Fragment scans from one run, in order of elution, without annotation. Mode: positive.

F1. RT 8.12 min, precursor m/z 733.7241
20-100%: 668.5353 / 668.5925 / 678.6542 / 704.6664
5-20%: 642.5800 / 678.4676 / 704.4951 / 704.5728 / 733.7330
0-5%: 88.1118 / 184.0713 / 185.0811 / 313.2708 / 313.2869 / 314.2797 / 341.3100 / 392.2900 / 563.5686 / 580.5363 / 592.5760 / 602.5754 / 628.5947 / 642.6042 / 660.6418 / 678.4980 / 678.5297 / 678.5571 / 678.5794

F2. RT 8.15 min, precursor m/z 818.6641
20-100%: 184.0726 / 815.7015 / 818.6686
0-5%: 185.0760 / 186.0769 / 633.5846 / 760.5919 / 797.6849

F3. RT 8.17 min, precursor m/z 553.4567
20-100%: 484.2863 / 535.5243 / 536.5485 / 553.4494
5-20%: 59.0670 / 264.2749 / 477.2258 / 484.3535 / 484.3733 / 484.4587
0-5%: 59.0619 / 88.1109 / 265.2712

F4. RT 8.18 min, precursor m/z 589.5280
20-100%: 59.0624 / 535.5204 / 553.4612
5-20%: 264.2685 / 265.2713 / 467.3295 / 484.3448 / 536.5436 / 553.2842 / 553.5614 / 589.5275
0-5%: 127.0844 / 135.1111 / 175.1392 / 265.2866 / 271.2787 / 467.3449 / 477.2305 / 484.2925 / 484.3277 / 484.3983 / 484.4774 / 553.3699 / 553.5079

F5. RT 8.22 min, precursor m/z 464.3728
20-100%: 449.3375
5-20%: 74.0972 / 261.1344 / 449.3632
0-5%: 158.0106 / 261.1053 / 348.2337 / 359.0279 / 447.9175

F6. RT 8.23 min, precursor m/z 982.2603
20-100%: 371.1013 / 982.2604
5-20%: 355.0691 / 383.3165 / 411.3476 / 429.0908 / 445.1189 / 449.3413 / 467.4065 / 628.5526
0-5%: 183.1724 / 223.0629 / 281.0511 / 297.0837 / 299.0600 / 309.2802 / 341.0173 / 355.2856 / 359.0310 / 419.2516 / 439.3810 / 464.3766 / 492.5168 / 495.4440 / 503.1115 / 519.1429 / 595.1259 / 979.1077

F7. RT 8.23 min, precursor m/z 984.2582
20-100%: 355.0684 / 371.1012 / 445.1178 / 982.2621 / 984.2623
5-20%: 299.0624 / 359.0291 / 373.0965 / 411.3473 / 429.0867 / 449.3423 / 628.5588
0-5%: 223.0658 / 281.0523 / 285.0115 / 297.0830 / 356.0703 / 357.0670 / 372.1008 / 383.3206 / 430.0900 / 431.0870 / 446.1190 / 447.1149 / 467.4088 / 503.1101 / 519.1345 / 521.1297

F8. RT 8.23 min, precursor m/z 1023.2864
20-100%: 982.2552 / 984.2562 / 1023.2861
5-20%: 184.0722 / 299.0620 / 355.0710 / 359.0265 / 371.1007 / 373.0983 / 429.0875 / 445.1197 / 628.5517 / 984.6894
0-5%: 185.0773 / 285.0098 / 297.0838 / 356.0734 / 357.0646 / 361.0273 / 372.1005 / 411.3496 / 430.0922 / 431.0883 / 446.1232 / 447.1186 / 449.3411 / 467.4153 / 519.1336

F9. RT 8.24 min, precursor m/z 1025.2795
20-100%: 982.2608 / 984.2623 / 1023.7560 / 1025.2877
5-20%: 184.0734 / 1022.7524 / 1023.2894
0-5%: 59.0628 / 185.0783 / 186.0781 / 355.0714 / 357.0698 / 371.1005 / 373.0975 / 429.0891 / 445.1192 / 447.1248 / 449.3396 / 628.5623 / 984.7573

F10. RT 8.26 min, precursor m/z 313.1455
20-100%: 91.0556 / 149.0225 / 205.0872
5-20%: 65.0403 / 121.0302 / 149.0349 / 239.0642
0-5%: 57.0724 / 59.0528

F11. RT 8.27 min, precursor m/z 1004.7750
20-100%: 341.3064 / 383.3317 / 629.5480 / 664.5867 / 669.5449 / 946.7300 / 1004.7634
5-20%: 184.0741 / 301.1409 / 363.2870 / 647.5533 / 647.5870 / 664.4575
0-5%: 205.0887 / 289.2506 / 313.1573 / 383.1475 / 383.2777 / 439.1925 / 495.2645 / 496.2729 / 551.3167 / 552.3425 / 608.3773 / 608.3953 / 669.5980 / 669.6304 / 669.6559

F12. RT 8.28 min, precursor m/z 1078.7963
20-100%: 946.7228 / 1020.7428 / 1078.7969
5-20%: 184.0731 / 383.3354 / 629.5499 / 664.4522 / 664.5872 / 669.5446 / 1004.7819
0-5%: 301.1422 / 341.3055 / 363.2894 / 647.5606 / 1004.6009 / 1004.6420 / 1004.6877 / 1068.7488

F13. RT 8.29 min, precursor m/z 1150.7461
20-100%: 1046.7582 / 1150.7399
5-20%: 1068.7413 / 1104.8097
0-5%: 184.0735 / 1009.6650 / 1049.7677

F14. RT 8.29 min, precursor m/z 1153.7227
20-100%: 1046.7581 / 1068.7390 / 1150.7427 / 1153.7238
5-20%: 1009.6692 / 1104.8125
0-5%: 885.6678 / 885.7052 / 1048.7689 / 1049.7498 / 1069.7422 / 1071.7585 / 1109.7335 / 1150.8743

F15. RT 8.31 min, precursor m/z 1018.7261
20-100%: 972.7440 / 1018.7285
5-20%: 184.0729
0-5%: 835.6569 / 959.6559 / 968.7100

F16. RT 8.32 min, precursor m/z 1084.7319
20-100%: 1018.7283 / 1025.6404
5-20%: 972.7436
0-5%: 184.0732 / 901.6506 / 1081.2595

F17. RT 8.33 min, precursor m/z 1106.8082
20-100%: 1048.7657 / 1084.7175 / 1106.8203
5-20%: 1047.7655
0-5%: 184.0729 / 1025.6395 / 1068.7458

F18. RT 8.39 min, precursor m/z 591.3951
20-100%: 301.1416 / 579.5351
5-20%: 591.3973
0-5%: 300.1891 / 579.2819 / 579.3050 / 579.4479

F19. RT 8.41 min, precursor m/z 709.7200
20-100%: 264.2669 / 630.6140 / 677.5480 / 709.7109
5-20%: 88.1130 / 612.6112 / 645.5460 / 645.6005 / 648.6297 / 690.5966
0-5%: 59.0632 / 252.2671 / 282.2835 / 341.3088 / 389.3115 / 579.5152 / 579.5388 / 604.5916 / 604.6196 / 619.5484 / 648.5427 / 655.5698 / 673.5665 / 677.4744 / 677.6425 / 690.4594 / 690.5428 / 690.6465

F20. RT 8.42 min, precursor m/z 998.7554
20-100%: 630.6186 / 998.7590
5-20%: 184.0727 / 677.5481 / 709.7121
0-5%: 252.2714 / 264.2662 / 282.2732 / 341.3047 / 579.5208 / 579.5536 / 600.6053 / 604.6072 / 612.6037 / 645.5502 / 645.6012 / 648.6230 / 677.6462 / 690.5572 / 690.5935 / 690.6219 / 690.6614 / 995.5350

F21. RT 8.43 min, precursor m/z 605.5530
20-100%: 264.2658 / 265.2688 / 352.2698 / 352.3558
5-20%: 159.0769 / 215.1210 / 252.2662 / 271.2087 / 279.1161 / 283.2806 / 335.1730 / 335.2018 / 352.2325 / 352.2533 / 352.3081 / 460.4843 / 460.7963 / 587.5995 / 587.6101
0-5%: 203.1253 / 205.0468 / 215.1587 / 241.0591 / 253.2771 / 281.1368 / 335.1524 / 335.2958 / 352.3921

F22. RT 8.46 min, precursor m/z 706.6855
20-100%: 663.4511 / 670.6102 / 680.6681 / 706.6782
5-20%: 59.0624 / 495.2640 / 551.3311 / 607.3884 / 644.5975 / 680.4858 / 680.5767
0-5%: 439.2077 / 575.5051 / 630.6161 / 670.5225

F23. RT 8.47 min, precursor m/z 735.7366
20-100%: 184.0739 / 663.4556 / 670.6105 / 680.6710 / 706.6826 / 735.7257
5-20%: 495.2674 / 551.3266 / 607.3832 / 630.6166 / 644.5916 / 706.5562
0-5%: 88.1128 / 185.0734 / 264.2669 / 383.3122 / 575.4910 / 645.6439 / 648.6140 / 670.5458 / 680.4642 / 680.4958 / 680.5700 / 680.5912 / 680.6149 / 689.6528 / 706.5120 / 706.6053

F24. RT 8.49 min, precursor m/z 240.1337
20-100%: 127.0863 / 240.1349
5-20%: 85.0409 / 139.0870 / 153.1020 / 176.0219 / 198.0881 / 198.1243 / 198.9885 / 223.1545
0-5%: 59.0601 / 84.0817 / 138.0677 / 139.1244 / 141.1003 / 149.0264 / 155.0887 / 155.1185 / 156.0750 / 163.0769 / 164.0792 / 171.0827 / 180.9764 / 181.0969 / 198.1614 / 205.1067 / 217.0757 / 223.1169

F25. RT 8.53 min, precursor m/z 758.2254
20-100%: 758.2224
5-20%: 299.0617 / 355.0699 / 359.0287 / 415.0371 / 429.0892 / 503.1082
0-5%: 149.0441 / 221.0835 / 225.0422 / 239.0941 / 281.0510 / 285.0095 / 295.1024 / 341.0180 / 344.9759 / 741.1968 / 755.8066

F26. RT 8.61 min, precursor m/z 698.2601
20-100%: 225.0451 / 239.0951 / 295.1045 / 698.2561
5-20%: 59.0622 / 167.0547 / 299.0587 / 313.1133 / 369.1123 / 369.1304 / 369.3539 / 383.3328 / 413.3059 / 662.6403 / 680.6545
0-5%: 147.1187 / 149.0459 / 221.0788 / 285.0049 / 310.3100 / 355.0736 / 369.3384 / 413.2886 / 443.1381 / 583.5424 / 591.3831 / 663.5882 / 681.2397

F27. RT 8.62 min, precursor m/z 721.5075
20-100%: 721.4976
5-20%: 59.0627 / 239.0925 / 369.1223 / 580.5360 / 698.2574 / 698.6487
0-5%: 167.0564 / 225.0407 / 295.1046 / 299.0597 / 313.1140 / 365.3231 / 369.3580 / 383.3278 / 413.3001 / 443.1412 / 451.2220 / 606.5522 / 662.6558 / 663.5882 / 680.6639 / 681.2373 / 681.4479 / 698.4687 / 698.5053 / 698.5670 / 719.2184

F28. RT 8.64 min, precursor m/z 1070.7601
20-100%: 1070.7571
5-20%: 887.6921 / 1011.6855
0-5%: 834.6054 / 865.7031 / 1067.3424

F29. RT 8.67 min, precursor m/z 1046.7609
20-100%: 974.7612 / 996.7444 / 1046.7579
5-20%: 184.0725 / 813.6745 / 937.6619
0-5%: 863.6946 / 987.6843 / 1022.7548

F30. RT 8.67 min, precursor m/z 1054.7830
20-100%: 974.7575 / 996.7427 / 1046.7622
5-20%: 184.0737 / 1054.7839
0-5%: 813.6714 / 863.6903 / 937.6683 / 987.6594 / 987.7015 / 1022.7758

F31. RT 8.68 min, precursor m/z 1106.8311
20-100%: 1048.7745 / 1074.7927 / 1086.7345 / 1106.8298
0-5%: 184.0724 / 1027.6605 / 1075.7898 / 1097.7794 / 1098.7858

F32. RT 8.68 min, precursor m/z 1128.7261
20-100%: 1048.7781 / 1074.7897 / 1106.8286
5-20%: 1086.7281 / 1128.7201
0-5%: 184.0726 / 1070.7540

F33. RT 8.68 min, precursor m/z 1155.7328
20-100%: 1048.7772 / 1074.7909 / 1106.8169 / 1128.7177 / 1155.7380
5-20%: 1070.7584 / 1086.7394
0-5%: 184.0755 / 1011.6719 / 1011.7183 / 1027.6545 / 1046.7731 / 1097.7832

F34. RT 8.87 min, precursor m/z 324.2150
20-100%: 57.0390 / 59.0508 / 101.0629 / 115.0743 / 168.9446 / 289.2027 / 292.9702 / 293.0000 / 307.2044 / 317.1078 / 317.1190 / 317.1308 / 317.1935
5-20%: 87.0468 / 87.0639 / 123.1133 / 149.0262 / 289.2600 / 307.2234 / 317.2112 / 317.2716 / 324.2132
0-5%: 88.1081

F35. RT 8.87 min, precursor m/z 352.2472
20-100%: 74.0984
5-20%: 317.1192 / 317.1986 / 324.1956 / 324.2343 / 324.3252 / 324.3416
0-5%: 59.0626 / 87.0439 / 88.1141 / 101.0652 / 127.0832 / 149.0238 / 153.0652 / 175.1427 / 205.0833 / 231.1529 / 274.9790 / 279.1573 / 286.9088 / 289.1760 / 289.2108 / 292.9898 / 307.2221 / 316.9046

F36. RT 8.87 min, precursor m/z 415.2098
20-100%: 119.0866 / 324.2063 / 324.3299 / 352.3576
5-20%: 88.1142 / 205.0803 / 289.2043 / 292.9903 / 302.1348 / 317.1195 / 317.1673 / 324.2267 / 324.2385 / 324.2668 / 352.1877 / 352.2333 / 352.2542 / 415.2037
0-5%: 121.1018 / 127.0866 / 149.0186 / 149.0291 / 173.1219 / 179.0722 / 271.1959 / 279.0948 / 317.1371 / 317.1987

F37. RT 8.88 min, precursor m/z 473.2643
20-100%: 59.0628 / 307.2134 / 324.3299 / 352.2354 / 352.2577 / 352.3567 / 415.2090 / 415.2723
5-20%: 199.0684 / 274.8901 / 289.2072 / 302.1367 / 317.1157 / 317.1798 / 317.2107 / 324.1987 / 324.2267 / 324.3127 / 324.3443 / 335.2973 / 351.2161 / 352.1877 / 354.9237 / 357.1328
0-5%: 173.1122 / 204.1334 / 352.3896 / 415.1610

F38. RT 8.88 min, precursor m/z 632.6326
20-100%: 264.2686 / 352.3562 / 632.6263
5-20%: 282.2796 / 307.2137 / 317.1153 / 324.3222 / 352.2454 / 413.2685 / 415.2162 / 415.2726 / 473.2650 / 614.6172
0-5%: 191.1171 / 211.1406 / 303.1513 / 313.2032 / 317.1823 / 324.2333 / 324.2521 / 324.3309 / 327.1725 / 335.1772 / 352.1770 / 415.1706 / 415.2403 / 473.2432 / 473.3489

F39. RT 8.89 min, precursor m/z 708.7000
20-100%: 413.2643 / 632.6334 / 672.6259 / 699.4942 / 708.6956
5-20%: 59.0626 / 264.2698 / 301.1407 / 579.5330 / 601.5178 / 650.6589 / 672.5132 / 691.4181 / 699.6202
0-5%: 602.6183 / 603.5472 / 614.6060 / 614.6297 / 618.5353 / 632.4932 / 650.5750 / 691.5380 / 691.5927 / 691.6415 / 691.7187 / 699.5646 / 699.6616 / 699.6893

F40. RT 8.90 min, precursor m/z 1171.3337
20-100%: 734.5677 / 1171.3248
5-20%: 184.0726 / 413.2601 / 672.6255 / 699.4933 / 708.7027
0-5%: 59.0622 / 601.5181 / 632.6348 / 691.4230 / 699.6133 / 699.6631 / 708.6000 / 734.4307 / 734.4859 / 734.6816 / 734.7338

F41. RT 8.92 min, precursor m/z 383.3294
20-100%: 149.0225 / 301.1396 / 383.3295
5-20%: 337.2070 / 337.2247
0-5%: 81.0721 / 104.9917 / 135.1178 / 142.0711 / 147.1167 / 157.0984 / 159.0126 / 167.0290 / 169.0975 / 171.1142 / 195.0251 / 196.0613 / 209.0931 / 226.1784 / 236.1304 / 254.9548 / 261.1102 / 261.1312 / 279.0936 / 301.1719 / 337.1021 / 337.2488 / 366.2463

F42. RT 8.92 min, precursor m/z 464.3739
20-100%: 413.2660
5-20%: 74.0969 / 301.1410 / 383.3303
0-5%: 171.0051 / 337.2119 / 337.2295 / 383.1542

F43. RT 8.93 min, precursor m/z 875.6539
20-100%: 301.1408 / 875.6557
5-20%: 413.2670 / 579.2946 / 579.5359
0-5%: 59.0624 / 788.6240

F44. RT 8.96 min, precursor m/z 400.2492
20-100%: 366.2661
5-20%: 88.1127 / 279.0887 / 366.1987 / 366.3599
0-5%: 299.1551 / 324.2009 / 364.3933 / 366.1008 / 366.1521 / 366.2978 / 383.3411 / 400.2539

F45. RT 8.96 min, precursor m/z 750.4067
20-100%: 366.2632 / 709.3758 / 750.4081
5-20%: 88.1119 / 279.0931
0-5%: 219.0570 / 400.0940 / 400.2504 / 400.3288 / 400.3968 / 609.5248 / 707.1247 / 733.6669 / 748.1895

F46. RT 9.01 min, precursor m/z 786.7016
20-100%: 184.0729 / 648.4629 / 760.5843
5-20%: 647.4618 / 757.6479 / 786.7030
0-5%: 88.1123 / 441.2869 / 442.2926 / 592.4016 / 757.5352 / 757.5815 / 758.0816 / 760.4556 / 760.4980 / 760.6596 / 760.7036

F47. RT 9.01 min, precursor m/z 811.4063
20-100%: 413.2684 / 648.4609 / 760.5829 / 788.6219 / 803.5453 / 811.4029
5-20%: 184.0726 / 647.4594 / 709.3823 / 786.6013 / 788.6888
0-5%: 411.9529 / 743.4423 / 743.5862 / 757.5511 / 757.6483 / 760.4715 / 761.6296 / 786.5057 / 786.6846 / 786.7198 / 788.4666 / 788.7542 / 803.3855 / 803.6604 / 803.6997 / 803.7642 / 803.8246

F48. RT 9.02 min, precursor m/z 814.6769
20-100%: 413.2655 / 648.4617 / 709.3843 / 760.5847 / 788.6169 / 803.5481 / 811.4099 / 811.6054
5-20%: 184.0740 / 197.0800 / 786.6009 / 786.6915 / 803.6892 / 811.6543 / 811.7408 / 814.6699
0-5%: 628.5374 / 629.5479 / 712.3856 / 743.4708 / 757.6804 / 760.6227 / 760.6777 / 763.5255 / 786.7304 / 788.5363 / 788.7623 / 803.4229

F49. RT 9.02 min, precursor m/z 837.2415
20-100%: 413.2660 / 648.4712 / 652.5403 / 760.5896 / 788.6130 / 803.5433 / 811.4100 / 811.6099 / 814.5391 / 814.6744
5-20%: 184.0711 / 197.0813 / 356.0692 / 357.0680 / 629.5537 / 648.4433 / 709.3783 / 786.6194 / 786.6880 / 803.6766 / 803.7391 / 811.5542 / 814.4254 / 814.6116 / 814.7404
0-5%: 647.4567 / 811.7492 / 814.3929

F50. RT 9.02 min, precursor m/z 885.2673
20-100%: 413.2675 / 652.5384 / 760.5916 / 788.6197 / 803.5474 / 811.4113 / 811.6093 / 814.5355 / 814.6590 / 837.2331 / 837.5555
5-20%: 357.0659 / 629.5543 / 648.4684 / 651.5359 / 709.3874 / 757.6412 / 814.7192 / 837.6342 / 885.2703
0-5%: 71.0623 / 239.0991 / 301.0591 / 358.0728 / 709.3555 / 786.7210 / 811.7331 / 814.4094

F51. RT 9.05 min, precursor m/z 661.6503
20-100%: 596.5963 / 626.6121
5-20%: 360.3520 / 626.5242 / 661.6437
0-5%: 269.2247 / 311.2946 / 346.3368

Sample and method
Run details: run type: pooled QC
Dataset: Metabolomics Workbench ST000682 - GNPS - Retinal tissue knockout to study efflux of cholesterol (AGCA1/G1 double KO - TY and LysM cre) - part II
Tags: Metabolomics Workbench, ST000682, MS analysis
